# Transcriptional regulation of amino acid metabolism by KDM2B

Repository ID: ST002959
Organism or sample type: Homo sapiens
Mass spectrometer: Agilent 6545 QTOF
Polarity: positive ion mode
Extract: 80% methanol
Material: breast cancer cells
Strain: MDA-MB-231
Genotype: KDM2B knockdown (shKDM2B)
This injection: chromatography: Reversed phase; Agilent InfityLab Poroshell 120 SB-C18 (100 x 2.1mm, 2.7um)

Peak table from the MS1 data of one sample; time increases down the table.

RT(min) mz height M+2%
3.71 362.1554 2.5e5 -
3.74 281.1126 6.1e5 -
3.77 267.0964 6.7e5 -
3.78 194.0477 1.1e6 -
3.78 440.1650 1.8e5 -
3.78 378.1317 1.8e5 -
3.78 360.1392 1.4e5 -
3.79 260.1600 3.1e5 -
3.83 380.1109 1.6e5 -
3.85 247.1282 4.7e5 -
3.87 483.1204 1.8e5 6
3.89 127.0388 3.4e5 -
3.89 304.1494 1.8e5 -
3.90 248.1484 2.0e5 -
3.91 149.0120 7.8e5 -
3.91 166.9843 3.6e5 -
3.92 235.1104 3.0e5 -
3.92 376.1706 1.8e5 -
3.93 144.0652 9.9e5 -
3.97 250.0927 1.2e6 -
3.97 549.1548 4.0e5 -
3.97 143.0699 2.2e5 -
3.97 125.0595 2.2e5 -
3.97 219.1331 1.9e5 -
3.97 534.1896 1.9e5 -
3.97 247.6334 1.7e5 -
3.97 129.0909 1.5e5 -
3.98 95.0494 1.4e6 -
3.98 237.0860 1.3e6 -
3.98 94.0416 9.9e5 -
3.98 430.0817 6.1e5 -
3.98 93.0701 5.6e5 -
3.98 211.1437 4.9e5 -
3.98 550.1606 2.6e5 -
3.98 714.2333 2.5e5 -
3.98 148.0753 2.3e5 -
3.98 585.1314 2.0e5 -
3.98 353.1454 1.9e5 -
3.98 401.2022 1.9e5 -
3.99 297.0286 1.3e6 -
3.99 266.0104 8.5e5 35
3.99 91.0547 8.2e5 -
3.99 109.0649 4.2e5 -
3.99 311.0079 2.9e5 -
3.99 385.0835 2.4e5 -
3.99 138.0910 1.8e5 -
3.99 584.3936 1.6e5 -
3.99 180.1014 1.5e5 -
4.00 293.1156 2.8e5 -
4.00 105.0701 2.5e5 -
4.00 255.9816 1.7e5 -
4.01 491.1436 2.6e5 -
4.01 271.0739 2.2e5 -
4.01 192.1377 1.4e5 -
4.03 243.0968 1.9e5 -
4.05 246.1441 2.1e5 -
4.07 211.1069 4.4e5 -
4.07 187.0074 4.4e5 -
4.11 194.1172 5.2e5 -
4.11 221.0917 4.6e5 6
4.11 260.1598 1.4e5 -
4.12 434.1209 7.7e5 5
4.12 234.1331 2.5e5 -
4.12 543.1739 1.4e5 -
4.13 232.1537 1.1e6 -
4.13 265.1211 3.6e5 -
4.13 206.1016 3.4e5 -
4.13 102.9704 2.8e5 -
4.14 263.0949 1.0e6 -
4.14 376.1704 2.2e5 -
4.14 472.2388 1.7e5 -
4.19 376.5669 6.9e5 -
4.19 310.1273 2.8e5 -
4.19 564.3470 2.7e5 -
4.20 332.1803 2.7e5 -
4.24 295.1284 3.9e5 -
4.24 311.1230 1.7e5 -
4.26 219.1336 1.4e6 -
4.26 192.0862 2.1e5 -
4.28 251.0767 2.4e5 -
4.28 227.1021 1.9e5 -
4.29 281.1485 1.2e6 -
4.29 160.0963 2.9e5 -
4.30 246.1439 1.5e6 -
4.30 261.1439 2.7e5 -
4.31 247.1283 7.9e5 -
4.31 439.1813 6.1e5 3
4.36 370.0985 2.2e5 -
4.38 134.9962 8.3e5 -
4.38 357.1102 1.8e5 -
4.39 354.0781 2.1e5 10
4.41 260.1600 5.9e5 -
4.42 483.1202 4.7e5 8
4.42 119.0855 4.0e5 -
4.42 434.1209 2.1e5 -
4.42 449.2230 1.8e5 -
4.43 254.0683 2.9e5 -
4.43 158.0960 1.8e5 -
4.43 204.0862 1.5e5 -
4.45 352.6938 3.7e5 -
4.48 223.1068 2.5e5 -
4.50 103.0867 1.7e5 -
4.51 290.1752 8.4e5 -
4.51 184.0962 7.3e5 -
4.51 461.2091 6.7e5 -
4.51 320.0427 5.8e5 36
4.51 492.1383 4.7e5 -
4.51 307.1856 2.8e5 -
4.51 304.0692 2.8e5 -
4.51 309.0053 2.3e5 -
4.51 258.0737 1.9e5 -
4.51 235.1685 1.8e5 -
4.51 422.2486 1.8e5 -
4.51 473.2087 1.8e5 -
4.51 518.2684 1.8e5 -
4.51 98.0233 1.7e5 -
4.51 439.2275 1.6e5 -
4.53 245.1170 6.1e5 -
4.53 305.0549 2.4e5 -
4.53 367.1870 2.2e5 -
4.53 111.0804 1.5e5 -
4.53 155.1063 1.4e5 -
4.56 346.1598 1.6e5 -
4.58 189.1226 8.3e5 -
4.58 209.1015 1.9e5 -
4.58 254.1586 1.5e5 -
4.60 268.1033 2.3e5 -
4.62 273.6376 2.0e5 -
4.64 212.1487 5.3e5 -
4.64 240.1796 5.1e5 -
4.64 302.1955 4.1e5 -
4.66 152.1278 1.2e6 -
4.66 180.1588 7.5e5 -
4.66 135.1014 6.8e5 -
4.66 243.1333 6.4e5 -
4.67 493.1952 1.8e5 -
4.68 449.2231 2.0e5 -
4.70 469.1240 2.1e5 -
4.72 222.1117 1.8e5 -
4.73 382.1963 3.1e5 5
4.76 152.0701 1.4e5 -
4.78 295.0768 2.6e5 -
4.78 483.1204 1.6e5 -
4.80 90.0917 2.3e5 -
4.80 120.0655 2.0e5 -
4.82 208.0632 2.9e5 -
4.82 239.1056 2.8e5 -
4.82 276.1002 2.4e5 -
4.82 417.2160 2.1e5 -
4.84 146.1171 8.7e5 -
4.84 231.1698 2.4e5 -
4.86 206.1017 6.4e5 -
4.91 235.1106 5.0e5 -
4.91 412.7103 3.0e5 -
4.94 205.0025 2.0e5 -
4.97 234.1331 2.6e5 -
5.00 135.1014 1.4e6 -
5.00 180.1589 1.4e6 -
5.00 224.1658 3.0e5 -
5.00 143.0698 1.8e5 -
5.00 146.0807 1.5e5 -
5.01 260.1598 2.6e5 -
5.01 147.0648 1.5e5 -
5.03 238.1067 3.0e5 -
5.03 111.0441 1.6e5 -
5.07 146.1171 5.3e5 -
5.09 280.1285 7.6e5 -
5.09 247.1282 1.5e5 -
5.10 243.1819 3.3e5 -
5.10 197.1280 2.4e5 -
5.11 113.0598 5.1e5 -
5.11 194.1172 4.7e5 -
5.11 481.7359 2.9e5 -
5.11 131.0700 2.0e5 -
5.12 367.1486 6.1e5 3
5.17 165.1118 3.6e5 -
5.17 204.1226 2.7e5 -
5.17 182.1384 1.6e5 -
5.18 129.0544 2.0e5 -
5.19 294.1442 7.3e5 -
5.19 162.9910 2.8e5 -
5.21 304.0131 7.0e5 -
5.21 158.0835 5.9e5 -
5.21 86.0968 4.0e5 -
5.21 200.0914 2.0e5 -
5.22 227.0782 9.8e5 -
5.22 144.0804 9.8e5 -
5.22 118.0652 9.7e5 -
5.22 305.0211 6.0e5 31
5.22 289.0486 5.0e5 -
5.22 250.1544 3.4e5 -
5.22 336.0398 2.1e5 -
5.22 216.1952 1.6e5 -
5.22 203.0809 1.6e5 -
5.22 258.0077 1.5e5 -
5.22 237.0865 1.4e5 -
5.23 104.1072 3.6e5 -
5.23 221.0916 1.8e5 -
5.24 295.1647 3.3e5 -
5.24 223.1073 1.6e5 -
5.24 178.1333 1.5e5 -
5.28 231.1697 4.0e5 -
5.28 90.0917 2.5e5 -
5.29 338.2041 1.0e6 -
5.29 247.1435 1.9e5 -
5.30 506.8043 3.9e5 -
5.31 114.0913 3.3e5 -
5.32 127.0387 4.6e5 -
5.32 229.1175 2.7e5 -
5.32 428.7473 1.6e5 -
5.33 234.0788 5.8e5 -
5.35 347.1913 5.4e5 -
5.35 86.0605 2.9e5 -
5.35 274.1750 2.5e5 -
5.38 144.0651 1.5e6 -
5.38 253.1213 1.4e6 -
5.38 190.0529 3.0e5 -
5.39 111.0442 1.5e5 -
5.39 270.1677 1.4e5 -
5.42 296.0806 1.2e6 -
5.42 324.0925 8.8e5 4
5.42 136.0615 8.0e5 -
5.42 338.1083 3.8e5 -
5.42 288.1951 3.2e5 -
5.42 323.0961 2.4e5 -
5.42 155.1064 1.5e5 -
5.42 356.1185 1.5e5 -
5.43 267.1332 1.1e6 -
5.43 307.1319 2.5e5 -
5.43 109.1013 2.2e5 -
5.43 158.0960 2.1e5 -
5.43 340.0869 1.8e5 -
5.45 281.1127 7.1e5 -
5.47 117.1022 5.5e5 -
5.47 180.1588 5.3e5 -
5.47 310.1489 2.5e5 -
5.47 155.0698 1.5e5 -
5.48 152.1279 6.0e5 -
5.48 181.0284 1.6e5 -
5.48 413.2019 1.6e5 -
5.49 234.1332 1.9e5 -
5.49 235.1686 1.7e5 -
5.50 136.9894 1.4e6 -
5.50 192.0648 6.3e5 -
5.50 166.9845 5.9e5 -
5.50 185.9735 5.3e5 -
5.50 177.9801 2.7e5 -
5.50 168.9799 2.4e5 -
5.50 293.1160 2.4e5 -
5.50 120.9791 2.2e5 -
5.50 308.8982 1.6e5 -
5.51 114.0662 3.6e5 -
5.51 277.1179 2.8e5 -
5.53 149.9972 2.2e5 -
5.54 205.9874 3.8e5 -
5.54 209.9814 1.8e5 -
5.55 161.9810 4.1e5 -
5.55 270.1541 2.1e5 -
5.56 284.2057 4.4e5 -
5.56 1094.1926 1.4e5 -
5.58 332.1803 2.0e5 -
5.61 168.0075 2.2e5 -
5.62 234.0788 3.7e5 -
5.62 250.1279 1.6e5 -
5.63 393.1799 9.9e5 4
5.63 160.0425 9.9e5 -
5.63 377.1846 4.6e5 -
5.63 178.0526 4.4e5 -
5.64 204.1012 2.3e5 -
5.64 191.1459 1.6e5 -
5.64 181.0378 1.5e5 -
5.66 258.6621 6.3e5 -
5.66 194.0070 4.0e5 -
5.66 187.9708 1.8e5 -
5.66 184.9852 1.7e5 -
5.67 261.1439 7.5e5 -
5.70 279.1362 6.6e5 -
5.70 263.1418 1.7e5 -
5.72 486.7486 2.3e5 -
5.79 269.0948 3.4e5 -
5.80 204.1225 2.8e5 -
5.80 232.1538 2.2e5 -
5.80 436.2260 2.1e5 -
5.81 216.1227 2.1e5 -
5.81 181.0284 1.6e5 -
5.82 420.7010 2.4e5 -
5.82 412.7025 1.7e5 -
5.82 404.7057 1.5e5 -
5.85 421.2542 3.4e5 -
5.85 191.1535 1.6e5 -
5.86 247.0740 3.0e5 -
5.87 120.0807 5.0e5 -
5.88 130.1589 1.2e6 -
5.88 191.1458 1.5e5 -
5.89 129.0909 7.9e5 -
5.89 160.1329 7.7e5 -
5.89 147.1012 2.1e5 -
5.92 218.1380 2.2e5 -
5.93 173.0283 1.4e6 -
5.93 302.1594 2.2e5 -
5.93 155.0698 1.7e5 -
5.93 333.1544 1.4e5 -
5.94 103.1313 1.7e5 -
5.94 191.1537 1.5e5 -
5.95 261.1439 9.8e5 -
5.95 246.1693 5.2e5 -
5.96 216.1952 1.4e5 -
5.98 527.1802 1.5e5 -
6.00 116.0706 1.1e6 -
6.00 143.1064 3.0e5 -
6.00 167.1063 1.7e5 -
6.00 238.0736 1.6e5 -
6.00 172.0320 1.5e5 -
6.03 105.0337 8.7e5 -
6.03 217.0964 7.4e5 -
6.03 225.1230 4.2e5 -
6.03 457.2525 2.2e5 -
6.07 167.1176 3.1e5 -
6.08 264.1434 2.8e5 -
6.08 292.1743 2.6e5 -
6.08 644.3363 1.9e5 7
6.08 697.9942 1.4e5 -
6.09 103.0867 3.7e5 -
6.09 104.9635 3.3e5 -
6.09 247.0739 1.4e5 -
6.11 155.1064 1.5e5 -
6.15 354.1746 2.3e5 -
6.18 424.1700 1.1e6 3
6.18 588.7833 2.3e5 -
6.19 533.7794 6.9e5 -
6.20 172.0057 4.5e5 -
6.20 254.1017 2.4e5 -
6.21 338.1703 2.1e5 -
6.23 413.1404 1.6e5 -
6.25 83.0861 1.9e5 -
6.26 260.1486 2.9e5 -
6.26 322.1422 2.1e5 -
6.27 295.1646 4.7e5 -
6.28 221.5766 2.6e5 -
6.28 314.1797 2.4e5 -
6.28 329.1493 2.3e5 -
6.30 283.1747 5.1e5 -
6.30 328.2322 1.8e5 -
6.30 213.1117 1.6e5 -
6.32 230.1381 2.1e5 -
6.32 185.0804 1.9e5 -
6.33 245.1851 2.1e5 -
6.33 466.2669 1.6e5 -
6.34 466.5177 1.9e5 -
6.38 136.0756 5.1e5 -
6.38 261.1260 3.2e5 -
6.38 520.2379 2.9e5 -
6.38 263.1416 2.5e5 -
6.38 614.3328 1.6e5 -
6.40 305.1871 4.6e5 -
6.40 279.1904 3.4e5 -
6.44 786.1641 3.2e5 12
6.45 409.2079 1.3e6 -
6.45 136.0616 2.7e5 -
6.49 283.2626 1.7e5 -
6.50 91.0393 3.0e5 -
6.51 701.3347 6.5e5 -
6.52 364.7019 3.8e5 -
6.53 341.1161 3.4e5 -
6.55 191.1538 1.5e5 -
6.56 172.0321 1.5e5 -
6.57 158.0122 1.7e5 -
6.59 260.1489 3.1e5 -
6.59 180.1015 2.4e5 -
6.61 235.1798 5.2e5 4
6.62 502.3219 2.3e5 -
6.63 251.6647 8.2e5 -
6.64 392.1806 9.2e5 4
6.64 332.2062 4.7e5 -
6.64 358.1059 1.4e5 -
6.68 632.7971 3.6e5 -
6.68 364.1855 1.5e5 -
6.70 663.3860 5.7e5 -
6.71 301.1867 9.7e5 -
6.71 332.4461 2.2e5 -
6.72 287.0800 9.1e5 -
6.72 276.1438 3.0e5 -
6.74 190.1070 4.5e5 -
6.74 149.1168 4.3e5 -
6.74 332.1375 3.6e5 -
6.75 415.2281 1.8e5 -
6.77 169.0855 4.9e5 -
6.77 109.0648 2.3e5 -
6.78 319.1934 2.7e5 -
6.82 111.0806 4.1e5 -
6.82 153.0907 3.1e5 -
6.82 216.1591 2.6e5 -
6.82 682.3299 1.9e5 -
6.82 143.1064 1.5e5 -
6.83 220.1175 1.2e6 -
6.83 188.1278 2.9e5 -
6.86 320.2058 2.7e5 -
6.86 529.2960 2.0e5 -
6.86 593.8597 1.7e5 -
6.86 396.2425 1.6e5 -
